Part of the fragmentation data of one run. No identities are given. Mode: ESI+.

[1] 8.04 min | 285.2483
{"Mz": [91.0560, 93.0720, 95.0872, 105.0718, 107.0873, 109.1035, 119.0893, 121.1039, 135.1199, 149.1344],
 "ab": [0.49, 0.37, 1.00, 0.49, 0.75, 0.60, 0.30, 0.57, 0.57, 0.35]}

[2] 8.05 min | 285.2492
{"Mz": [91.0563, 93.0720, 95.0878, 105.0720, 107.0879, 109.1030, 119.0892, 121.1031, 133.1036, 135.1198],
 "ab": [0.44, 0.37, 1.00, 0.32, 0.66, 0.67, 0.19, 0.58, 0.19, 0.43]}

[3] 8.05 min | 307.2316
{"Mz": [95.0874, 98.9753, 155.0944, 162.0980, 168.1104, 180.1068, 181.1091, 265.1422, 267.1802, 307.2308],
 "ab": [0.20, 0.22, 0.15, 0.25, 0.14, 0.28, 0.26, 0.16, 0.14, 1.00]}

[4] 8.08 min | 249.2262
{"Mz": [91.0563, 95.0878, 105.0722, 107.0867, 109.1035, 121.1027, 133.1020, 135.1195, 149.1354, 231.2137],
 "ab": [0.74, 1.00, 0.72, 0.57, 0.71, 0.61, 0.60, 0.68, 0.47, 0.56]}

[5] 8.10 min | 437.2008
{"Mz": [95.0534, 125.0572, 141.0570, 155.0726, 203.1438, 279.2168, 304.2226, 318.2757, 319.2883, 437.2009],
 "ab": [0.12, 0.15, 0.18, 0.24, 0.12, 0.12, 0.13, 0.22, 0.14, 1.00]}

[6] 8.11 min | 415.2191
{"Mz": [107.0868, 118.0775, 119.0869, 120.0887, 135.0830, 159.1181, 337.2556, 355.2674, 356.2706, 413.2697],
 "ab": [0.26, 0.12, 1.00, 0.18, 0.15, 0.12, 0.14, 0.22, 0.12, 0.18]}

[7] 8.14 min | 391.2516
{"Mz": [109.1036, 147.1190, 183.1227, 213.1669, 215.1844, 309.2602, 325.2600, 337.2508, 371.2689, 391.2520],
 "ab": [0.29, 0.38, 0.24, 0.27, 0.36, 0.42, 0.25, 0.30, 0.28, 1.00]}

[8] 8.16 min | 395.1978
{"Mz": [95.0505, 96.0441, 99.0458, 107.0846, 127.0773, 134.0355, 155.0720, 187.1159, 187.1509, 379.3160],
 "ab": [0.43, 0.20, 0.58, 0.19, 0.41, 0.17, 1.00, 0.21, 0.17, 0.30]}

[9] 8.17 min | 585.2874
{"Mz": [141.0566, 155.0708, 156.0750, 173.0820, 182.1221, 205.1081, 255.1532, 301.1631, 304.2224, 583.2670],
 "ab": [0.17, 1.00, 0.15, 0.15, 0.13, 0.14, 0.12, 0.16, 0.17, 0.17]}

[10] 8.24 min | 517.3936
{"Mz": [141.0653, 161.1415, 199.1251, 221.1618, 281.1750, 487.3824, 515.2470, 515.3134, 515.3771, 517.3942],
 "ab": [0.14, 0.09, 0.09, 0.09, 0.10, 0.09, 0.09, 0.15, 0.18, 1.00]}

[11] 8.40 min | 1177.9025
{"Mz": [339.2737, 357.2867, 358.2888, 359.2914, 375.2959, 376.2993, 393.3061, 785.6069, 786.6103],
 "ab": [0.05, 1.00, 0.23, 0.03, 0.16, 0.05, 0.02, 0.08, 0.05]}

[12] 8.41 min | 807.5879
{"Mz": [357.2837, 415.2894, 416.2927, 417.2940, 433.3000, 434.3039],
 "ab": [0.05, 1.00, 0.31, 0.05, 0.17, 0.04]}

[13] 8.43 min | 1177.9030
{"Mz": [339.2735, 357.2857, 358.2885, 359.2920, 375.2952, 376.2985, 785.6041, 786.6087],
 "ab": [0.06, 1.00, 0.22, 0.03, 0.14, 0.04, 0.07, 0.04]}

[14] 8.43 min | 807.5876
{"Mz": [357.2823, 413.2710, 414.2755, 415.2894, 416.2917, 417.2947, 433.3001, 434.3044],
 "ab": [0.04, 0.07, 0.03, 1.00, 0.32, 0.07, 0.13, 0.03]}

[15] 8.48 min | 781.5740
{"Mz": [319.2469, 337.2567, 338.2609, 339.2700, 355.2684, 356.2709, 357.2828, 358.2877, 373.2790, 374.2809],
 "ab": [0.06, 0.40, 0.12, 0.04, 1.00, 0.30, 0.34, 0.06, 0.51, 0.15]}

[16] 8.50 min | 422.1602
{"Mz": [201.0879, 242.1109, 256.1278, 270.1438, 271.1472, 284.1584, 285.1617, 342.1686, 344.1801, 422.1617],
 "ab": [0.07, 0.11, 0.15, 1.00, 0.21, 0.23, 0.06, 0.11, 0.17, 0.60]}

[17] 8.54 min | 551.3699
{"Mz": [131.0866, 136.1140, 147.1208, 155.0738, 175.1464, 180.1034, 181.1077, 259.1830, 261.1998, 301.1957],
 "ab": [0.04, 0.13, 0.05, 0.05, 0.04, 1.00, 0.10, 0.12, 0.07, 0.06]}

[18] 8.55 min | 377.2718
{"Mz": [107.0867, 133.1066, 135.1194, 147.1180, 173.1351, 175.1496, 215.1842, 317.2514, 357.2821, 377.2714],
 "ab": [0.10, 0.10, 0.14, 0.09, 0.11, 0.13, 0.12, 0.11, 0.13, 1.00]}

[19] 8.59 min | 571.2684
{"Mz": [99.0452, 155.0724, 156.0755, 173.0834, 180.1053, 205.1158, 303.2729, 315.1714, 541.3097, 557.2359],
 "ab": [0.26, 1.00, 0.36, 0.46, 0.39, 0.29, 0.25, 0.25, 0.23, 0.27]}

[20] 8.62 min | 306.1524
{"Mz": [209.1078, 210.1174, 216.1206, 223.1266, 228.1178, 237.1244, 246.1276, 253.1422, 267.1372, 276.1389],
 "ab": [0.18, 0.29, 0.70, 0.24, 0.19, 0.22, 1.00, 0.33, 0.22, 0.31]}

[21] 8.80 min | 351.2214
{"Mz": [147.1226, 163.0775, 179.0725, 191.0728, 197.0828, 203.0724, 209.0832, 241.1286, 265.1521, 277.1489],
 "ab": [0.39, 0.56, 0.35, 1.00, 0.56, 0.44, 0.83, 0.36, 0.34, 0.43]}

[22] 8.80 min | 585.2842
{"Mz": [99.0437, 104.1073, 155.0696, 164.8549, 166.0862, 229.1211, 287.1512, 500.2112, 583.2269, 583.3541],
 "ab": [0.32, 0.23, 1.00, 0.21, 0.26, 0.21, 0.24, 0.22, 0.23, 0.33]}

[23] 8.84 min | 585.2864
{"Mz": [95.0485, 141.0595, 155.0719, 173.0818, 227.0735, 237.1520, 352.2340, 359.2561, 565.4137, 583.3548],
 "ab": [0.20, 0.17, 1.00, 0.48, 0.22, 0.17, 0.20, 0.17, 0.19, 0.17]}

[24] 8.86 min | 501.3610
{"Mz": [149.1364, 173.1293, 199.1539, 223.1517, 247.1713, 257.2237, 337.2763, 499.3203, 499.3549, 501.3615],
 "ab": [0.12, 0.16, 0.12, 0.13, 0.12, 0.12, 0.18, 0.18, 0.15, 1.00]}

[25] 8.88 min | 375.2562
{"Mz": [149.0971, 161.1327, 163.1163, 251.1590, 252.1621, 257.1677, 284.1475, 315.2318, 373.2376, 375.2565],
 "ab": [0.07, 0.07, 0.06, 0.15, 0.07, 0.06, 0.06, 0.07, 0.06, 1.00]}

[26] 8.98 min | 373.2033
{"Mz": [107.0856, 199.1523, 237.1786, 273.1094, 287.1279, 299.1243, 337.1766, 337.1998, 355.1897, 373.2026],
 "ab": [0.27, 0.27, 0.28, 0.26, 0.53, 0.25, 0.50, 0.31, 0.55, 1.00]}

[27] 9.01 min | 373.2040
{"Mz": [135.1140, 163.0449, 287.1285, 303.1569, 315.2300, 333.1957, 355.1871, 355.3329, 357.2916, 373.2035],
 "ab": [0.25, 0.30, 0.53, 0.27, 1.00, 0.25, 0.70, 0.25, 0.28, 0.89]}

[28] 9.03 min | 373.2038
{"Mz": [119.0908, 123.0452, 157.1015, 173.1355, 178.1703, 189.1609, 287.1337, 315.2317, 358.1116, 373.2034],
 "ab": [0.59, 0.77, 0.53, 0.58, 0.49, 0.83, 0.57, 0.97, 0.48, 1.00]}

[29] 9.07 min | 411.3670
{"Mz": [149.0975, 150.1016, 155.0706, 158.9952, 163.1171, 174.1054, 175.1143, 189.1307, 190.1306, 203.1448],
 "ab": [1.00, 0.27, 0.16, 0.13, 0.12, 0.17, 0.26, 0.82, 0.10, 0.23]}

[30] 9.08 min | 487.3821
{"Mz": [133.1022, 162.1014, 173.1329, 175.1510, 233.1546, 286.2113, 305.1781, 349.2800, 365.2025, 487.3817],
 "ab": [0.13, 0.10, 0.17, 0.12, 0.17, 0.10, 0.14, 0.10, 0.16, 1.00]}

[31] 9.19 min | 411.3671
{"Mz": [149.0970, 150.1004, 155.0721, 160.0908, 163.1117, 175.1135, 189.1293, 190.1308, 201.1309, 203.1444],
 "ab": [1.00, 0.14, 0.20, 0.08, 0.07, 0.40, 0.98, 0.22, 0.07, 0.25]}

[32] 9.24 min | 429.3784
{"Mz": [149.0975, 150.1016, 165.0946, 174.1063, 175.1118, 188.1186, 189.1288, 203.1454, 255.2121, 427.2555],
 "ab": [1.00, 0.24, 0.06, 0.06, 0.14, 0.06, 0.33, 0.08, 0.05, 0.06]}

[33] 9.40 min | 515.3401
{"Mz": [135.0833, 136.1176, 203.1467, 235.1437, 261.1525, 277.1034, 300.2157, 497.3387, 513.3627, 515.3441],
 "ab": [0.20, 0.20, 0.21, 0.20, 0.23, 0.20, 0.21, 0.35, 0.29, 1.00]}

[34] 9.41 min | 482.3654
{"Mz": [98.9854, 104.1085, 125.0000, 149.0979, 149.1345, 165.0923, 166.0965, 184.0751, 189.1295, 482.3637],
 "ab": [0.14, 0.91, 0.30, 0.11, 0.11, 1.00, 0.16, 0.82, 0.12, 0.59]}

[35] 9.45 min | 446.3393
{"Mz": [149.0973, 150.1021, 159.1197, 174.1047, 175.1124, 175.1421, 189.1289, 190.1302, 203.1450, 286.0332],
 "ab": [1.00, 0.15, 0.14, 0.19, 0.16, 0.13, 0.74, 0.12, 0.34, 0.16]}

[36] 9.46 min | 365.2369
{"Mz": [151.0399, 155.0351, 205.0874, 211.0981, 217.0881, 223.0977, 224.1008, 235.0981, 273.1510, 291.1625],
 "ab": [0.16, 0.12, 0.84, 0.40, 0.30, 1.00, 0.15, 0.40, 0.15, 0.16]}

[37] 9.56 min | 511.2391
{"Mz": [149.0947, 165.0908, 207.1760, 227.1354, 257.1811, 393.2153, 452.2326, 453.2231, 509.3253, 511.2399],
 "ab": [0.06, 0.05, 0.07, 0.05, 0.05, 0.07, 0.11, 0.08, 0.06, 1.00]}

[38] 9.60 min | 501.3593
{"Mz": [157.1018, 165.0927, 211.1555, 240.2626, 323.1109, 387.2084, 481.3297, 498.3663, 499.3812, 501.3552],
 "ab": [0.15, 0.19, 0.15, 0.15, 0.15, 0.15, 0.15, 0.22, 0.50, 1.00]}

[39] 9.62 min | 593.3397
{"Mz": [180.1030, 181.1061, 273.1608, 299.1424, 301.1577, 302.1598, 303.1634],
 "ab": [0.44, 0.06, 0.02, 0.03, 1.00, 0.21, 0.03]}

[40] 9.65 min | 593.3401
{"Mz": [180.1034, 181.1058, 301.1580, 302.1606],
 "ab": [0.38, 0.05, 1.00, 0.18]}

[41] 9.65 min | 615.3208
{"Mz": [148.0734, 202.0851, 203.0870, 311.1376, 312.1419, 315.1707, 316.1716, 327.1704, 328.1729, 615.3230],
 "ab": [0.21, 0.79, 0.26, 0.27, 0.11, 1.00, 0.28, 0.45, 0.12, 0.14]}

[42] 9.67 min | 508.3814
{"Mz": [104.1081, 105.1120, 106.1105, 107.0845, 125.0015, 183.1160, 184.0742, 337.2123, 506.3670, 508.3802],
 "ab": [0.75, 0.15, 0.10, 0.09, 0.32, 0.09, 1.00, 0.10, 0.08, 0.41]}

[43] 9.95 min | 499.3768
{"Mz": [257.1404, 273.1031, 301.1417, 469.3697, 470.3662, 479.3029, 496.3602, 497.3231, 497.3637, 499.3786],
 "ab": [0.11, 0.10, 0.12, 0.36, 0.15, 0.11, 0.11, 0.14, 0.27, 1.00]}

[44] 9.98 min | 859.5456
{"Mz": [136.0807, 155.0711, 173.0868, 217.1055, 291.2433, 387.2187, 433.2585, 481.3278, 531.3075, 859.5475],
 "ab": [0.06, 0.06, 0.04, 0.05, 0.06, 0.05, 0.06, 0.04, 0.04, 1.00]}

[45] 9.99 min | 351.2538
{"Mz": [99.0794, 163.0781, 179.0738, 191.0715, 209.0814, 217.1277, 275.1550, 318.2474, 334.3103, 351.2537],
 "ab": [0.32, 0.30, 0.26, 0.23, 0.21, 0.27, 0.34, 0.22, 0.50, 1.00]}

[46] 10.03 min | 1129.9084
{"Mz": [149.1333, 195.1386, 209.1548, 263.2029, 323.2753, 341.2868, 342.2906, 359.2992, 360.3015, 361.3040],
 "ab": [0.03, 0.03, 0.03, 0.03, 0.04, 0.12, 0.03, 1.00, 0.19, 0.03]}

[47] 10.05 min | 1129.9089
{"Mz": [149.1336, 195.1390, 249.1859, 263.2020, 323.2748, 341.2868, 342.2895, 359.2979, 360.3013, 361.3040],
 "ab": [0.04, 0.04, 0.04, 0.03, 0.05, 0.13, 0.04, 1.00, 0.25, 0.03]}

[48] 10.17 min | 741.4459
{"Mz": [155.0709, 373.2021, 374.3048, 374.3437, 375.1845, 375.2532, 391.2445, 453.3389, 739.4244, 741.4501],
 "ab": [0.10, 0.11, 0.13, 0.10, 0.09, 0.12, 0.23, 0.08, 0.09, 1.00]}

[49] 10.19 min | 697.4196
{"Mz": [155.0743, 327.2281, 328.2328, 331.2292, 361.2699, 373.1942, 387.2184, 391.2442, 639.4102, 697.4174],
 "ab": [0.09, 0.28, 0.08, 0.07, 0.16, 0.07, 0.06, 0.18, 0.07, 1.00]}

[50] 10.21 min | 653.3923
{"Mz": [319.2213, 325.2183, 327.2318, 327.2929, 328.2354, 351.2490, 352.2592, 595.3929, 650.4532, 653.3927],
 "ab": [0.05, 0.05, 0.19, 0.05, 0.05, 0.19, 0.05, 0.08, 0.04, 1.00]}

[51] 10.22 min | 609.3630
{"Mz": [96.0921, 149.0991, 183.1131, 184.1080, 185.1318, 301.1439, 345.1607, 347.3132, 551.3597, 609.3655],
 "ab": [0.03, 0.03, 0.03, 0.03, 0.03, 0.04, 0.03, 0.04, 0.10, 1.00]}

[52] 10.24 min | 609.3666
{"Mz": [119.0851, 149.1312, 279.1927, 292.2266, 301.1449, 351.2488, 357.2830, 551.3538, 552.3566, 609.3666],
 "ab": [0.04, 0.04, 0.12, 0.04, 0.05, 0.05, 0.10, 0.13, 0.04, 1.00]}

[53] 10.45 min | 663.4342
{"Mz": [160.9892, 189.0122, 327.2254, 328.2226, 351.2150, 357.2249, 359.2515, 360.2549, 605.4313, 663.4334],
 "ab": [0.03, 0.03, 0.03, 0.03, 0.03, 0.04, 0.03, 0.04, 0.07, 1.00]}

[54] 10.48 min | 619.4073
{"Mz": [301.1532, 319.2286, 320.2256, 321.2417, 323.2581, 327.2275, 477.9899, 540.0105, 561.3984, 619.4069],
 "ab": [0.05, 0.12, 0.04, 0.04, 0.19, 0.04, 0.03, 0.04, 0.05, 1.00]}

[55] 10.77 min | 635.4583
{"Mz": [321.2426, 335.2173, 337.2079, 338.2160, 355.2162, 356.2182, 373.2247, 374.2295, 633.4172, 635.4581],
 "ab": [0.34, 0.08, 0.38, 0.09, 1.00, 0.15, 0.47, 0.12, 0.10, 0.19]}

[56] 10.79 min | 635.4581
{"Mz": [285.1478, 321.2408, 322.2491, 337.2066, 343.2195, 355.2156, 356.2200, 373.2255, 374.2278, 635.4603],
 "ab": [0.16, 0.56, 0.27, 0.52, 0.15, 1.00, 0.24, 0.61, 0.16, 0.20]}

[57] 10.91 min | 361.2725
{"Mz": [98.9783, 110.0231, 163.0779, 165.0941, 177.1206, 198.1306, 220.1568, 223.1636, 335.2159, 361.2716],
 "ab": [0.28, 0.13, 0.15, 0.10, 0.18, 0.16, 0.10, 0.10, 0.12, 1.00]}

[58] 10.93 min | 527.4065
{"Mz": [98.9754, 123.1167, 189.1188, 198.1255, 199.1322, 207.1304, 358.2640, 358.7622, 377.2430, 378.2315],
 "ab": [0.20, 0.18, 0.61, 1.00, 0.22, 0.19, 0.63, 0.60, 0.44, 0.23]}

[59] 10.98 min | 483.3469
{"Mz": [148.0877, 151.0755, 183.1239, 189.1628, 319.2586, 320.2508, 358.2840, 481.3425, 481.3585, 483.3459],
 "ab": [0.09, 0.19, 0.09, 0.11, 0.14, 0.11, 0.09, 0.26, 0.17, 1.00]}

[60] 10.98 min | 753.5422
{"Mz": [165.0896, 168.0944, 425.3427, 592.4402, 593.4429, 594.4377, 610.4498, 611.4651, 717.5229, 718.5257],
 "ab": [0.14, 0.07, 0.09, 1.00, 0.53, 0.12, 0.12, 0.11, 0.08, 0.08]}

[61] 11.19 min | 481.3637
{"Mz": [149.0992, 177.1316, 277.2199, 341.1750, 371.2332, 397.3093, 451.3692, 479.2740, 479.3412, 481.3634],
 "ab": [0.21, 0.19, 0.17, 0.20, 0.19, 0.31, 0.23, 0.20, 0.18, 1.00]}

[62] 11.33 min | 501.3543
{"Mz": [221.1191, 224.1027, 241.8577, 261.1678, 271.1502, 272.1068, 369.0945, 499.3314, 499.3649, 501.3566],
 "ab": [0.17, 0.11, 0.13, 0.12, 0.11, 0.12, 0.14, 0.22, 0.20, 1.00]}

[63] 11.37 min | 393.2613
{"Mz": [155.0681, 170.0627, 186.1079, 201.8263, 205.2435, 228.0296, 303.1935, 328.9344, 333.2433, 393.2580],
 "ab": [0.16, 0.17, 0.16, 0.16, 0.17, 0.17, 0.27, 0.17, 0.18, 1.00]}

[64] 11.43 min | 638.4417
{"Mz": [112.0353, 133.9159, 182.0421, 327.2237, 335.2563, 337.2668, 345.2395, 355.6696, 620.4253, 638.4405],
 "ab": [0.05, 0.04, 0.27, 0.07, 0.06, 0.06, 0.05, 0.04, 0.07, 1.00]}

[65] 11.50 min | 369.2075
{"Mz": [95.0855, 149.0888, 162.9361, 172.9870, 203.0084, 216.9854, 289.1740, 321.9633, 327.2298, 369.2074],
 "ab": [0.12, 0.13, 0.16, 0.12, 0.12, 0.25, 0.13, 0.12, 0.16, 1.00]}

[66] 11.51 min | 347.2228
{"Mz": [105.0011, 106.0009, 115.0191, 120.0187, 133.0314, 143.0149, 161.0291, 177.0181, 267.1714, 307.2062],
 "ab": [1.00, 0.19, 0.30, 0.14, 0.37, 0.98, 0.25, 0.15, 0.15, 0.14]}

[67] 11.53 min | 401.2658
{"Mz": [129.9704, 132.1458, 155.0788, 162.9691, 171.0240, 191.1500, 277.1597, 302.8389, 355.3318, 401.2657],
 "ab": [0.12, 0.11, 0.12, 0.11, 0.12, 0.13, 0.13, 0.13, 0.12, 1.00]}

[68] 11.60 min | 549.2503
{"Mz": [174.1338, 422.2366, 478.2345, 493.2588, 521.2534, 522.2585, 523.2664, 546.4810, 547.4803, 549.2481],
 "ab": [0.07, 0.07, 0.07, 0.09, 0.44, 0.17, 0.09, 0.11, 0.08, 1.00]}

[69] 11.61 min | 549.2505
{"Mz": [423.2589, 461.1962, 479.2503, 493.2574, 521.2549, 522.2588, 523.2634, 531.2432, 531.2843, 549.2508],
 "ab": [0.14, 0.13, 0.12, 0.15, 0.80, 0.22, 0.25, 0.16, 0.13, 1.00]}

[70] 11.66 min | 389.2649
{"Mz": [107.0490, 107.0860, 151.0686, 178.0055, 191.1002, 201.1586, 221.0250, 321.1499, 369.2056, 389.2622],
 "ab": [0.12, 0.12, 0.20, 0.11, 0.11, 0.11, 0.11, 0.11, 0.11, 1.00]}

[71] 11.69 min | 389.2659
{"Mz": [123.1173, 163.1160, 203.0165, 242.0332, 255.9997, 334.3962, 341.1913, 369.2007, 373.2085, 389.2632],
 "ab": [0.12, 0.13, 0.12, 0.11, 0.12, 0.12, 0.12, 0.14, 0.12, 1.00]}

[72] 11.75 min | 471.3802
{"Mz": [95.0865, 163.1568, 166.0948, 171.0784, 211.1572, 216.0377, 242.0582, 281.2148, 439.4276, 471.3754],
 "ab": [0.18, 0.10, 0.12, 0.10, 0.12, 0.11, 0.12, 0.10, 0.10, 1.00]}

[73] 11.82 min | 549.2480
{"Mz": [462.2392, 477.2689, 490.2333, 491.2354, 492.2115, 492.2462, 493.2643, 521.2514, 522.2480, 549.2482],
 "ab": [0.02, 0.01, 0.05, 0.02, 0.01, 0.01, 0.01, 0.06, 0.03, 1.00]}

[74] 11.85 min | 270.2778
{"Mz": [90.8680, 105.0674, 109.0988, 115.9614, 145.1012, 149.1053, 201.1560, 221.1212, 224.1196, 270.2777],
 "ab": [0.13, 0.24, 0.16, 0.17, 0.15, 0.25, 0.15, 0.15, 0.15, 1.00]}

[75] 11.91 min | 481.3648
{"Mz": [169.1546, 197.0147, 225.1456, 253.2149, 334.1673, 355.2638, 451.3470, 461.4069, 465.3710, 481.3640],
 "ab": [0.23, 0.20, 0.31, 0.21, 0.20, 0.22, 0.20, 0.36, 0.20, 1.00]}

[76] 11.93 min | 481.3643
{"Mz": [99.1034, 225.1357, 248.1605, 275.0914, 359.2274, 410.8520, 430.0440, 451.3598, 462.4467, 481.3637],
 "ab": [0.13, 0.18, 0.12, 0.12, 0.12, 0.12, 0.12, 0.17, 0.12, 1.00]}

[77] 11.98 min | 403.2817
{"Mz": [104.0513, 144.0679, 152.8931, 225.0582, 236.7953, 255.0878, 260.1541, 300.1153, 376.2422, 403.2790],
 "ab": [0.12, 0.11, 0.12, 0.12, 0.11, 0.13, 0.12, 0.11, 0.11, 1.00]}

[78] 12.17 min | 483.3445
{"Mz": [167.0823, 182.9240, 211.1077, 225.1654, 313.2622, 316.0089, 465.3292, 466.3366, 481.3655, 483.3421],
 "ab": [0.25, 0.25, 0.24, 0.26, 0.30, 0.24, 0.99, 0.35, 0.42, 1.00]}

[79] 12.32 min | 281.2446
{"Mz": [106.0641, 107.0841, 109.0984, 121.0275, 134.0953, 141.1310, 149.0219, 150.0270, 210.1286, 211.1298],
 "ab": [0.09, 0.12, 0.06, 0.06, 1.00, 0.07, 0.07, 0.10, 0.09, 0.09]}

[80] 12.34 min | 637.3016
{"Mz": [325.2149, 327.2258, 335.2521, 336.2535, 337.0164, 393.0918, 525.1674, 581.2397, 582.2422, 637.2938],
 "ab": [0.18, 0.76, 0.57, 0.23, 0.27, 0.19, 0.34, 1.00, 0.43, 0.33]}

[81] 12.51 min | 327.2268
{"Mz": [115.9625, 119.0855, 137.1266, 165.1934, 167.1356, 175.1442, 203.1006, 220.8616, 221.8778, 327.2250],
 "ab": [0.22, 0.10, 0.15, 0.11, 0.10, 0.10, 0.11, 0.10, 0.14, 1.00]}

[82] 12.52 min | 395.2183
{"Mz": [130.9975, 158.9921, 170.9928, 173.0067, 174.9886, 176.9840, 184.9837, 185.0067, 189.0026, 313.1637],
 "ab": [0.68, 0.95, 0.60, 0.59, 1.00, 0.66, 0.62, 0.78, 0.90, 0.50]}

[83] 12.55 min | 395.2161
{"Mz": [156.9791, 158.9935, 170.9935, 173.0091, 174.9893, 185.0061, 189.0040, 195.0649, 203.0215, 313.1631],
 "ab": [0.40, 0.40, 0.34, 0.70, 0.67, 0.44, 1.00, 0.36, 0.56, 0.48]}

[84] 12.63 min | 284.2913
{"Mz": [95.0868, 102.0905, 107.0830, 119.0855, 121.1034, 194.8658, 220.8652, 233.8931, 282.2265, 284.2930],
 "ab": [0.25, 0.14, 0.15, 0.15, 0.15, 0.14, 0.22, 0.18, 0.14, 1.00]}

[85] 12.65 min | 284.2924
{"Mz": [115.9622, 116.9690, 121.1005, 126.9637, 202.8729, 210.8850, 217.8636, 228.8999, 234.8928, 284.2898],
 "ab": [0.21, 0.18, 0.30, 0.16, 0.21, 0.19, 0.18, 0.25, 0.16, 1.00]}

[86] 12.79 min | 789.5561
{"Mz": [184.0739, 395.2537, 396.2528, 397.2687, 398.2709, 415.2781, 772.5536, 787.5433, 787.6488, 789.5551],
 "ab": [0.06, 0.16, 0.04, 0.05, 0.04, 0.11, 0.08, 1.00, 0.06, 0.99]}

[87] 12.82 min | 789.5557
{"Mz": [117.0922, 177.1093, 358.2805, 395.2471, 397.2706, 433.3084, 771.5439, 787.5424, 787.6450, 789.5598],
 "ab": [0.04, 0.06, 0.05, 0.11, 0.05, 0.05, 0.06, 1.00, 0.06, 0.53]}

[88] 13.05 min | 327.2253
{"Mz": [107.0881, 116.9774, 220.8728, 222.8670, 233.8984, 235.8854, 251.9082, 256.8762, 311.1631, 327.2281],
 "ab": [0.11, 0.11, 0.22, 0.13, 0.18, 0.16, 0.12, 0.23, 0.11, 1.00]}

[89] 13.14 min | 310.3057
{"Mz": [126.0268, 166.9831, 167.9890, 197.0434, 213.8497, 215.0108, 249.0356, 253.7916, 259.1746, 310.3071],
 "ab": [0.13, 0.10, 0.12, 0.10, 0.10, 0.10, 0.10, 0.10, 0.13, 1.00]}

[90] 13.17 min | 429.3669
{"Mz": [92.9959, 163.1141, 165.0881, 166.0872, 205.1199, 243.0860, 327.2233, 329.9473, 427.3167, 427.3535],
 "ab": [0.07, 0.10, 1.00, 0.17, 0.13, 0.06, 0.06, 0.06, 0.06, 0.09]}

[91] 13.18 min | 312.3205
{"Mz": [130.1229, 132.9886, 142.1246, 161.0215, 189.1248, 247.2350, 272.7396, 295.0952, 310.3063, 312.3212],
 "ab": [0.10, 0.09, 0.09, 0.10, 0.09, 0.09, 0.09, 0.10, 0.17, 1.00]}

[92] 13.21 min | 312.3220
{"Mz": [116.1110, 130.1143, 150.9708, 162.9698, 200.0320, 228.8862, 251.2269, 271.1633, 310.3040, 312.3229],
 "ab": [0.07, 0.08, 0.08, 0.08, 0.09, 0.08, 0.07, 0.11, 0.16, 1.00]}

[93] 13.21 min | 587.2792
{"Mz": [119.0840, 175.1470, 183.0918, 271.1483, 286.1280, 299.1348, 300.1382, 301.1488, 302.1521, 504.3581],
 "ab": [0.03, 0.04, 0.03, 0.03, 0.04, 1.00, 0.23, 0.50, 0.10, 0.04]}

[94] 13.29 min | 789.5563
{"Mz": [357.2681, 358.2812, 397.2698, 398.2719, 408.1615, 415.2760, 416.2814, 695.4488, 788.0076, 789.5546],
 "ab": [0.02, 0.02, 0.04, 0.03, 0.01, 0.07, 0.02, 0.01, 0.02, 1.00]}

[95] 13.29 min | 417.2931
{"Mz": [108.0463, 121.0627, 177.0920, 192.1304, 240.1022, 295.1312, 385.2685, 386.2704, 415.1789, 417.2925],
 "ab": [0.14, 0.15, 0.18, 0.14, 0.14, 0.15, 0.50, 0.22, 0.19, 1.00]}

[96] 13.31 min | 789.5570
{"Mz": [357.2680, 358.2756, 359.2873, 397.2684, 398.2676, 415.2763, 433.2837, 786.5082, 787.5443, 789.5556],
 "ab": [0.01, 0.02, 0.02, 0.08, 0.03, 0.07, 0.01, 0.02, 0.02, 1.00]}

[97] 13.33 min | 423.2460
{"Mz": [158.9934, 167.0312, 173.0105, 174.9876, 185.0062, 189.0029, 199.0237, 341.1952, 359.2065, 395.2264],
 "ab": [0.58, 0.38, 0.63, 1.00, 0.77, 0.45, 0.42, 0.40, 0.44, 0.38]}

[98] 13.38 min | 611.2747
{"Mz": [211.1866, 265.1317, 279.1392, 311.1324, 312.1364, 323.1319, 324.1274, 537.2576, 609.3331, 611.2662],
 "ab": [0.08, 0.08, 0.21, 1.00, 0.18, 0.34, 0.09, 0.12, 0.17, 0.11]}

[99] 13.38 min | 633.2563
{"Mz": [262.0399, 278.1036, 333.1121, 334.1158, 345.1136, 346.1132, 483.8212, 630.4695, 631.4186, 631.4803],
 "ab": [0.11, 0.08, 1.00, 0.17, 0.54, 0.19, 0.09, 0.11, 0.12, 0.10]}

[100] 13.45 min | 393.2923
{"Mz": [139.9955, 149.0202, 150.0219, 157.2003, 158.9896, 167.0328, 177.0421, 267.0281, 281.1705, 393.2925],
 "ab": [0.10, 1.00, 0.16, 0.08, 0.08, 0.09, 0.08, 0.08, 0.14, 0.43]}

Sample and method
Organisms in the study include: Homo sapiens, Rattus norvegicus
Mass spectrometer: maXis
Preparation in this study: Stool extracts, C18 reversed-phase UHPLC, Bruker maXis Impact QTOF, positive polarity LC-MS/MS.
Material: stool
Method: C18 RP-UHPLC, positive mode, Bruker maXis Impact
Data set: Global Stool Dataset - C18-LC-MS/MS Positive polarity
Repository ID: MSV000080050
